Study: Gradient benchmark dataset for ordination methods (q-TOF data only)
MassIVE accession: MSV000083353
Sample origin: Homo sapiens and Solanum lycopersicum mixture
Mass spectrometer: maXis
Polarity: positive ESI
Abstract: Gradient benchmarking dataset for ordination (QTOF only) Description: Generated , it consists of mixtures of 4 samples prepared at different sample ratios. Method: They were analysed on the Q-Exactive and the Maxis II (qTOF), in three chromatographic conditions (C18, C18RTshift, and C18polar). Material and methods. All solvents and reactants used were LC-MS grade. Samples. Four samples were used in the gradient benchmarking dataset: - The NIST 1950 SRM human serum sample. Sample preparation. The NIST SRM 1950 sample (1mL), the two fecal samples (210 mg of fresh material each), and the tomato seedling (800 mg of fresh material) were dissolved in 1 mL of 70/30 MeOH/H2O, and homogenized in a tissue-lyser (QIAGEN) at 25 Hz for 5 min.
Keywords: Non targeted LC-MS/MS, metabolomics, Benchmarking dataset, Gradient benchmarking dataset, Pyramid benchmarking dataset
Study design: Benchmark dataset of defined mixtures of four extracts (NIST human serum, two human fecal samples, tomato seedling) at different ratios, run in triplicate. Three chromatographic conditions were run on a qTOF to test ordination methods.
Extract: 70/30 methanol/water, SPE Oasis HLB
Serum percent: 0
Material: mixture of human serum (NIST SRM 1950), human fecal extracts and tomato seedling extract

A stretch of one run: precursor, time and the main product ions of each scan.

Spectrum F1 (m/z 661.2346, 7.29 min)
m_z = { 601.228, 602.230, 629.223, 603.234, 630.227, 525.217, 513.183, 526.215, 555.184, 307.223, 631.221, 574.250, 514.167, 527.202, 556.219, 306.275, 556.169, 586.231, 470.177, 575.248, 543.214, 513.124, 149.134, 209.083, 257.174, 485.185, 327.188, 528.215 };
intensity = { 100, 75, 36, 35, 34, 30, 29, 25, 20, 15, 13, 12, 11, 11, 10, 9, 7, 7, 7, 7, 7, 6, 6, 6, 6, 6, 6, 5 };

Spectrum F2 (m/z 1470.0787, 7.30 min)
m_z = { 280.130, 254.116, 427.198, 455.188, 120.078, 281.129, 263.103, 295.146, 365.152, 425.186, 267.147, 202.084, 659.281, 341.142, 512.213, 272.120, 349.152, 431.265, 469.205, 473.206, 311.141, 133.060, 1052.491, 1051.474, 939.410, 657.432, 278.116, 513.218 };
intensity = { 100, 42, 38, 36, 35, 32, 30, 28, 25, 21, 21, 20, 20, 19, 19, 16, 16, 15, 15, 15, 14, 13, 13, 13, 13, 13, 12, 12 };

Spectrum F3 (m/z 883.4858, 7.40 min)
m_z = { 335.257, 541.389, 281.174, 542.391, 207.138, 336.260, 171.115, 261.220, 147.115, 189.125, 161.130, 282.183, 225.145, 243.207, 145.096, 543.395, 559.404 };
intensity = { 100, 86, 55, 35, 26, 19, 15, 15, 14, 12, 11, 8, 5, 4, 4, 4, 4 };

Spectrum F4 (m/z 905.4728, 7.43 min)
m_z = { 905.485, 681.342, 682.356, 627.264, 335.255, 313.268, 743.421, 466.224, 339.300, 744.440, 627.208, 125.044, 241.078, 315.213, 554.439, 95.083, 683.348 };
intensity = { 100, 9, 7, 3, 3, 3, 3, 2, 2, 2, 2, 2, 1, 1, 1, 1, 1 };

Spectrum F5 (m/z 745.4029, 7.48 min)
m_z = { 745.412, 519.290, 249.111, 520.289, 467.184, 743.457, 336.261, 469.195, 253.102, 133.099, 335.252, 487.213, 251.122, 243.084, 649.255, 153.133, 81.069, 573.489, 519.222, 117.055, 197.083, 295.121, 608.222 };
intensity = { 100, 20, 11, 10, 9, 7, 6, 6, 5, 5, 5, 5, 5, 5, 5, 5, 4, 4, 4, 4, 4, 4, 4 };

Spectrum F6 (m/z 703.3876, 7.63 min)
m_z = { 491.264, 453.207, 492.261, 307.229, 121.102, 454.217, 235.127, 125.096, 149.127, 243.084, 269.167, 184.068, 269.105, 455.213, 109.100, 607.255, 541.342, 287.115, 123.116, 95.048, 201.083, 335.264, 159.117, 622.061, 107.087, 640.281, 169.023, 91.036 };
intensity = { 100, 62, 26, 14, 11, 11, 10, 9, 8, 8, 8, 8, 7, 7, 6, 6, 6, 6, 5, 5, 5, 5, 5, 5, 5, 5, 5, 5 };

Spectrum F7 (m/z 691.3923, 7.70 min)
m_z = { 691.400, 513.357, 519.290, 281.172, 207.134, 413.181, 215.180, 307.226, 233.189, 171.119, 147.117, 93.070, 689.385, 514.357, 109.102, 189.129, 520.292, 184.078, 223.092, 131.085, 109.027, 205.193, 97.026, 235.135, 259.132, 540.002, 602.008, 161.129 };
intensity = { 100, 38, 27, 23, 18, 13, 13, 12, 11, 10, 9, 6, 6, 6, 6, 5, 5, 5, 5, 4, 4, 4, 4, 4, 4, 4, 4, 4 };

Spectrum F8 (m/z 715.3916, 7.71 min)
m_z = { 491.265, 465.213, 492.258, 466.210, 123.037, 127.109, 230.161, 266.122, 653.125 };
intensity = { 100, 90, 65, 39, 36, 31, 30, 30, 30 };

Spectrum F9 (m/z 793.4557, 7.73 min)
m_z = { 313.272, 467.367, 373.180, 519.294, 229.141, 299.156, 468.376, 515.245, 520.294, 374.183, 275.198, 314.279, 125.097, 691.392, 516.255, 157.100, 791.454, 731.943, 189.129, 305.122, 335.260, 611.422, 137.091, 161.096, 173.115, 147.116, 291.195, 144.086 };
intensity = { 100, 86, 30, 25, 25, 25, 23, 20, 18, 18, 17, 17, 16, 16, 16, 15, 13, 12, 12, 12, 12, 12, 11, 11, 11, 11, 11, 10 };

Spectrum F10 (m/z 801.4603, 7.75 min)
m_z = { 801.471, 491.262, 799.451, 333.198, 451.212, 492.264, 552.289, 313.270, 308.231, 334.206, 147.117, 551.297, 347.013 };
intensity = { 100, 21, 11, 10, 8, 6, 6, 6, 6, 6, 5, 4, 4 };

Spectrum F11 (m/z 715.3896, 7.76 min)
m_z = { 491.262, 465.210, 492.265, 247.129, 466.211, 307.222, 469.281, 281.174, 299.114 };
intensity = { 100, 43, 18, 12, 9, 9, 7, 5, 5 };

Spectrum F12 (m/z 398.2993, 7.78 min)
m_z = { 121.064, 133.969, 115.961, 132.091, 93.066, 138.095, 316.946, 95.085, 135.120, 355.956, 281.110, 204.975, 247.939, 339.209, 250.903, 103.050, 116.970, 105.087, 148.957, 228.913 };
intensity = { 100, 9, 8, 7, 6, 6, 5, 5, 5, 5, 5, 4, 4, 4, 4, 4, 4, 4, 4, 4 };

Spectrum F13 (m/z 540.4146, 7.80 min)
m_z = { 340.319, 283.261, 341.323, 540.420, 123.113, 102.087, 284.266, 225.046, 256.263 };
intensity = { 100, 22, 20, 14, 14, 10, 8, 8, 8 };

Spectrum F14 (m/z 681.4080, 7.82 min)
m_z = { 241.145, 335.258, 121.101, 261.223, 501.352, 167.106, 139.113, 622.028, 336.253, 95.082, 93.072, 502.356, 135.113, 361.231, 173.133, 508.497, 262.218, 149.098, 242.144, 337.263, 345.244, 161.138, 122.102, 109.101, 111.044, 107.082, 203.020, 145.098 };
intensity = { 100, 86, 48, 38, 35, 29, 23, 16, 16, 15, 14, 12, 10, 9, 9, 8, 8, 8, 8, 7, 7, 7, 6, 6, 6, 6, 5, 5 };

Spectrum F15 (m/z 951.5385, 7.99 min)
m_z = { 335.257, 569.419, 529.387, 489.357, 235.168, 229.146, 336.262, 949.548, 530.395, 261.216, 453.254, 713.466, 379.212, 948.571, 121.098, 135.116, 173.044, 269.179, 947.527, 149.093, 175.149, 291.195, 570.411, 275.199, 309.206, 243.125, 243.212, 171.119 };
intensity = { 100, 30, 24, 16, 14, 13, 13, 12, 11, 10, 10, 10, 10, 10, 9, 9, 9, 9, 9, 8, 8, 8, 8, 7, 7, 7, 7, 7 };

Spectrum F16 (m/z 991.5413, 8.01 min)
m_z = { 681.348, 713.330, 714.352, 682.341, 95.085, 646.512, 935.630 };
intensity = { 100, 77, 74, 64, 57, 46, 46 };

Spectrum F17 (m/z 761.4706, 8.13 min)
m_z = { 759.425, 307.227, 275.200, 335.164, 229.144, 519.296, 308.235, 481.202, 581.413, 127.037, 95.086, 215.175, 335.258, 121.102, 349.245, 159.119, 163.111, 482.211, 107.084, 135.115, 149.132, 582.422, 599.425, 184.068, 109.101, 147.115, 520.291, 257.195 };
intensity = { 100, 69, 32, 20, 20, 20, 18, 17, 17, 14, 14, 14, 13, 13, 11, 11, 10, 10, 10, 10, 9, 9, 8, 8, 8, 8, 7, 7 };

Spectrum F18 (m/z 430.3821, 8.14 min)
m_z = { 311.294, 337.202, 312.298, 319.195, 338.204, 221.120, 255.123, 320.202, 159.084, 169.084 };
intensity = { 100, 34, 30, 19, 12, 8, 8, 7, 6, 5 };

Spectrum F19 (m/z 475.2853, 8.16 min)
m_z = { 251.046, 307.108, 363.172, 252.056, 364.174, 308.109, 285.070, 91.055, 169.090, 293.085 };
intensity = { 100, 82, 51, 23, 20, 12, 6, 5, 5, 5 };

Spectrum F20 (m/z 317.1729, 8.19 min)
m_z = { 165.005, 227.096, 245.110, 146.993, 137.024, 297.136, 213.087, 315.165, 81.001, 153.024, 261.110, 225.049, 183.066, 223.087, 289.175, 279.127, 161.011, 195.049 };
intensity = { 100, 71, 60, 52, 43, 42, 41, 40, 39, 37, 37, 35, 33, 31, 31, 30, 29, 29 };

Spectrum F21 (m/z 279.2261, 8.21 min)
m_z = { 95.084, 109.099, 81.068, 123.115, 93.067, 107.083, 105.069, 96.088, 135.115, 145.100, 173.131, 131.084, 149.134, 121.098, 91.052, 119.081, 159.116, 133.101, 110.102, 163.109, 79.055, 161.131, 137.129, 109.063, 147.116, 279.227, 149.098, 177.131 };
intensity = { 100, 70, 32, 31, 26, 21, 19, 17, 17, 16, 15, 15, 13, 12, 11, 11, 10, 10, 10, 9, 8, 7, 7, 6, 6, 6, 5, 5 };

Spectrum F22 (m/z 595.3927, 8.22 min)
m_z = { 317.178, 335.189, 318.182, 336.191 };
intensity = { 100, 52, 19, 8 };

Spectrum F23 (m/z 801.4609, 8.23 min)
m_z = { 491.260, 333.203, 492.264, 551.281, 519.263, 520.263, 552.282, 523.250, 334.205, 493.270, 799.456, 639.427, 491.203, 203.051, 307.227, 243.080 };
intensity = { 100, 34, 30, 26, 20, 13, 12, 12, 10, 9, 9, 6, 6, 5, 5, 4 };

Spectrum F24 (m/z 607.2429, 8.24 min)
m_z = { 547.232, 579.258, 519.240, 548.237, 580.259, 333.150, 332.145, 474.206, 475.208, 520.245, 331.158, 446.205, 447.212, 551.257, 281.081, 473.198, 445.199, 330.134, 562.254, 491.238, 549.240, 581.253, 476.212, 579.182, 283.097, 521.256, 276.084, 533.219 };
intensity = { 100, 90, 54, 37, 23, 21, 20, 19, 14, 14, 13, 11, 8, 8, 8, 7, 7, 7, 6, 6, 6, 6, 5, 5, 5, 5, 5, 5 };

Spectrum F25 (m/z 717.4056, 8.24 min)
m_z = { 519.293, 317.176, 439.193, 335.184, 520.292, 335.259, 580.267, 715.400, 137.133, 318.193, 221.115, 521.288, 667.287, 440.194, 135.116, 151.109, 279.233, 343.216, 95.084, 635.259, 184.071, 685.280, 556.377, 91.036, 715.448, 317.128 };
intensity = { 100, 71, 29, 24, 24, 17, 11, 10, 9, 8, 8, 8, 8, 7, 6, 6, 6, 6, 5, 5, 5, 5, 5, 5, 5, 5 };

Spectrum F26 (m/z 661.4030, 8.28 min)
m_z = { 589.359, 462.260, 343.223, 590.357, 476.270, 317.177, 377.199, 548.334, 344.228, 349.233, 307.225, 335.190, 551.188, 336.196, 489.316, 263.135 };
intensity = { 100, 39, 31, 31, 26, 24, 20, 19, 18, 17, 16, 15, 13, 13, 13, 12 };

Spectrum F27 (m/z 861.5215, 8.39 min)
m_z = { 861.533, 519.292, 801.474, 583.298, 525.242, 802.470, 79.056, 313.278, 520.301, 732.394, 487.180 };
intensity = { 100, 12, 9, 8, 8, 5, 5, 4, 4, 4, 4 };

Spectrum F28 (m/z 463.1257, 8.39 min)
m_z = { 225.043, 299.062, 223.063, 300.063, 281.049, 226.044, 207.033, 285.010, 227.021, 227.040, 266.998, 283.032, 301.058, 167.053, 355.071, 282.052, 224.066, 356.069, 287.009, 286.011 };
intensity = { 100, 96, 51, 24, 23, 18, 15, 12, 11, 10, 9, 9, 9, 9, 8, 8, 8, 4, 4, 4 };

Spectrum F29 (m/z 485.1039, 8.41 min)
m_z = { 485.111, 300.060, 228.045, 299.062, 301.059, 225.053, 227.037, 357.063, 226.043, 283.043, 208.036, 151.007, 149.079, 225.012, 287.004, 228.226, 282.050 };
intensity = { 100, 10, 10, 9, 7, 6, 5, 5, 4, 4, 3, 3, 3, 3, 3, 3, 3 };

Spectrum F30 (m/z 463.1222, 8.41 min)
m_z = { 225.043, 299.062, 223.063, 300.062, 226.043, 281.052, 285.008, 283.030, 207.031, 301.057, 227.039, 224.063, 227.022, 355.074, 167.054, 282.053, 266.999 };
intensity = { 100, 95, 43, 28, 23, 23, 16, 16, 16, 14, 9, 7, 7, 7, 6, 6, 5 };

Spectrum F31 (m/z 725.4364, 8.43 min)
m_z = { 469.209, 497.311, 470.212, 611.418, 313.271, 137.061, 149.130, 337.267, 237.068, 351.215, 277.169, 612.467, 209.074, 239.235, 285.110, 291.113 };
intensity = { 100, 88, 46, 46, 40, 36, 33, 30, 28, 28, 26, 26, 26, 24, 24, 24 };

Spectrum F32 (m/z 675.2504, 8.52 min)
m_z = { 615.242, 616.248, 617.246, 557.241, 184.073, 513.175, 558.231, 588.262, 600.226, 559.247, 643.237, 325.205, 515.184, 133.099, 589.252, 645.241, 239.245, 352.233, 615.166, 618.240, 514.177, 309.186, 348.257, 602.225 };
intensity = { 100, 48, 40, 25, 16, 14, 11, 11, 11, 10, 10, 9, 8, 8, 7, 6, 6, 5, 5, 5, 5, 4, 4, 4 };

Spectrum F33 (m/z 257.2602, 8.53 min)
m_z = { 102.089, 115.962, 227.866, 144.134, 228.890, 158.153, 186.182, 230.888, 88.068, 134.103, 229.910 };
intensity = { 100, 71, 59, 56, 54, 50, 42, 38, 36, 31, 31 };

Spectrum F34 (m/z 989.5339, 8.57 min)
m_z = { 989.542, 681.332, 682.343, 183.098, 172.103, 195.134, 237.108 };
intensity = { 100, 6, 5, 5, 5, 4, 4 };

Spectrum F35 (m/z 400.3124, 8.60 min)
m_z = { 121.062, 115.964, 117.959, 122.066, 133.972, 145.099, 135.970, 131.080, 269.935, 247.931, 149.988, 148.955, 397.967, 373.961, 245.941, 271.927, 351.967, 350.943, 150.955, 243.943, 143.078, 268.927, 131.979, 331.948, 119.952, 118.958, 79.051, 135.081 };
intensity = { 100, 41, 23, 20, 16, 16, 11, 11, 11, 11, 10, 10, 10, 9, 9, 9, 9, 9, 8, 8, 8, 7, 7, 7, 7, 7, 7, 7 };

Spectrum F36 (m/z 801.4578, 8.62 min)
m_z = { 523.253, 519.291, 799.455, 524.256, 335.255, 313.279, 523.204, 184.077, 520.297, 159.075, 305.175, 161.130, 639.431, 243.178, 289.178, 703.415, 275.201, 304.260, 554.438, 137.036, 211.973 };
intensity = { 100, 76, 44, 34, 29, 28, 21, 21, 20, 20, 18, 17, 16, 16, 15, 15, 14, 13, 13, 13, 13 };

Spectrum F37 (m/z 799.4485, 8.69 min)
m_z = { 799.459, 491.260, 523.251, 519.287, 492.269, 797.443, 520.303, 524.255, 439.194, 137.053, 321.241, 131.084, 549.286, 121.103, 111.045, 764.252 };
intensity = { 100, 21, 17, 12, 9, 8, 7, 7, 6, 6, 6, 6, 5, 5, 5, 5 };

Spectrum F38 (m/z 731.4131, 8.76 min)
m_z = { 519.296, 453.204, 520.298, 184.074, 275.206, 127.043, 505.380, 553.321, 277.234 };
intensity = { 100, 36, 35, 28, 24, 20, 18, 18, 17 };

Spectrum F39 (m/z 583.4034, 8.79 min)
m_z = { 221.153, 157.100, 165.088, 183.116, 185.132, 119.084, 197.131, 173.133, 209.132, 145.101, 121.099, 221.132, 171.116, 105.069, 195.115, 207.119, 223.150, 107.084, 235.144, 143.086, 203.142, 159.115, 275.180, 199.148, 193.097, 133.098, 249.162, 283.206 };
intensity = { 100, 99, 97, 92, 80, 79, 78, 76, 71, 69, 66, 66, 64, 56, 53, 52, 51, 51, 48, 47, 46, 46, 45, 44, 43, 43, 43, 39 };

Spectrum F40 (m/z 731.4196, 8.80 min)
m_z = { 453.209, 519.292, 454.214, 335.253, 275.205, 594.265, 262.254, 570.385, 639.285, 291.150, 520.297, 506.389, 595.286, 598.482, 649.277, 498.315, 505.387, 185.012, 622.018, 603.462, 499.277 };
intensity = { 100, 92, 26, 17, 16, 14, 14, 14, 14, 14, 13, 12, 12, 12, 12, 11, 10, 10, 10, 10, 9 };

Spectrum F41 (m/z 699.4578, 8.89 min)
m_z = { 313.273, 281.173, 207.137, 519.401, 314.279, 171.113, 520.398, 147.117, 161.129, 208.140, 189.131, 282.176, 622.030, 257.249, 581.268, 239.241, 699.452, 580.253, 121.066, 194.998, 107.043, 95.085, 269.163, 163.110, 137.131, 283.177, 145.101, 258.245 };
intensity = { 100, 75, 54, 51, 30, 28, 18, 14, 11, 11, 10, 9, 9, 8, 8, 7, 6, 6, 6, 6, 5, 5, 5, 5, 5, 5, 5, 5 };

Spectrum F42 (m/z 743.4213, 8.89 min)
m_z = { 519.288, 465.207, 520.297, 247.130, 466.209, 335.264, 107.084, 281.178, 415.231, 521.300, 97.028, 127.033, 582.381, 241.195, 313.215, 147.115, 123.116, 331.216, 121.101, 223.095, 505.389 };
intensity = { 100, 44, 20, 16, 14, 11, 10, 7, 7, 7, 5, 5, 5, 5, 5, 5, 5, 5, 4, 4, 4 };

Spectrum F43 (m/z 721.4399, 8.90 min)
m_z = { 335.258, 541.389, 281.173, 207.137, 542.390, 336.263, 147.116, 171.117, 261.222, 189.129, 105.069, 282.178, 95.084, 161.131, 107.085, 121.101, 93.069, 133.100, 543.396, 148.119, 119.084, 135.116, 159.117, 161.094, 243.215 };
intensity = { 100, 86, 71, 35, 27, 26, 25, 24, 14, 13, 12, 10, 10, 9, 8, 7, 7, 7, 6, 6, 6, 5, 4, 4, 4 };

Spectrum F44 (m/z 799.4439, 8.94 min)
m_z = { 491.264, 549.265, 492.266, 550.269, 331.186, 743.440, 332.191, 184.074, 493.269, 307.228, 299.114, 401.220, 744.447, 135.076 };
intensity = { 100, 27, 16, 15, 14, 14, 10, 9, 7, 5, 5, 4, 4, 4 };

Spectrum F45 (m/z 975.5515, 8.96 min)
m_z = { 975.566, 681.352, 682.347, 697.328, 277.202, 353.272, 415.193, 611.301 };
intensity = { 100, 6, 3, 2, 2, 2, 2, 2 };

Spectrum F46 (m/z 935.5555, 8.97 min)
m_z = { 335.258, 611.470, 259.206, 333.242, 241.193, 612.473, 261.222, 260.208, 336.266, 173.134, 612.451, 593.463, 147.113, 161.133, 175.147, 756.515, 145.051, 367.236, 301.219, 755.510, 121.099, 613.481, 95.085, 135.111, 107.087, 159.115, 459.265, 719.489 };
intensity = { 100, 87, 53, 45, 23, 20, 20, 19, 19, 19, 16, 16, 15, 15, 14, 13, 13, 12, 12, 12, 11, 11, 10, 10, 10, 10, 9, 9 };

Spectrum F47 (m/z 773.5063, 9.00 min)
m_z = { 335.259, 259.206, 611.468, 333.241, 336.263, 161.133, 147.114, 241.191, 261.221, 612.470, 260.206, 159.114, 175.150, 121.102, 145.102, 613.481, 334.243, 149.134, 531.408, 119.085, 231.214, 133.099, 242.199, 171.119, 185.132, 307.220, 135.119, 593.464 };
intensity = { 100, 99, 79, 57, 30, 29, 27, 24, 24, 23, 22, 20, 20, 20, 20, 18, 13, 13, 13, 13, 13, 12, 11, 11, 10, 10, 10, 9 };

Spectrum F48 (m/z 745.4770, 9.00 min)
m_z = { 743.431, 307.226, 259.206, 583.434, 465.203, 519.287, 135.114, 175.148, 260.212, 241.195, 333.249, 107.081, 584.440, 199.150, 213.164, 149.134, 315.236, 145.101, 308.229, 241.177, 309.238, 334.244, 133.099, 466.218, 335.259, 119.086, 743.347, 215.024 };
intensity = { 100, 24, 22, 17, 16, 15, 12, 11, 10, 10, 9, 8, 8, 7, 7, 7, 6, 6, 6, 6, 6, 6, 6, 6, 5, 5, 5, 5 };

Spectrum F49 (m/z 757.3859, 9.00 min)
m_z = { 757.396, 511.287, 184.072, 645.473, 269.096, 311.110, 627.460, 245.117, 557.216, 337.275, 91.055, 512.279, 167.027, 755.432 };
intensity = { 100, 31, 14, 12, 10, 7, 7, 6, 5, 5, 5, 4, 4, 4 };

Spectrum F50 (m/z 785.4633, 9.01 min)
m_z = { 184.073, 491.265, 535.305, 275.196, 347.217, 121.104, 313.270, 303.229, 265.105, 314.277, 185.074 };
intensity = { 100, 23, 13, 11, 11, 10, 8, 7, 7, 7, 6 };

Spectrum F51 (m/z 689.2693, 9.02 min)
m_z = { 629.259, 184.072, 630.269, 571.257, 631.261, 572.258, 513.173, 657.255, 602.266, 614.247, 573.257, 658.249, 540.012, 185.081, 526.209, 98.983, 192.108, 514.175, 632.260, 616.242, 251.061, 248.152, 125.010 };
intensity = { 100, 79, 47, 32, 23, 22, 12, 11, 10, 10, 9, 8, 8, 7, 7, 6, 6, 6, 6, 6, 5, 5, 5 };
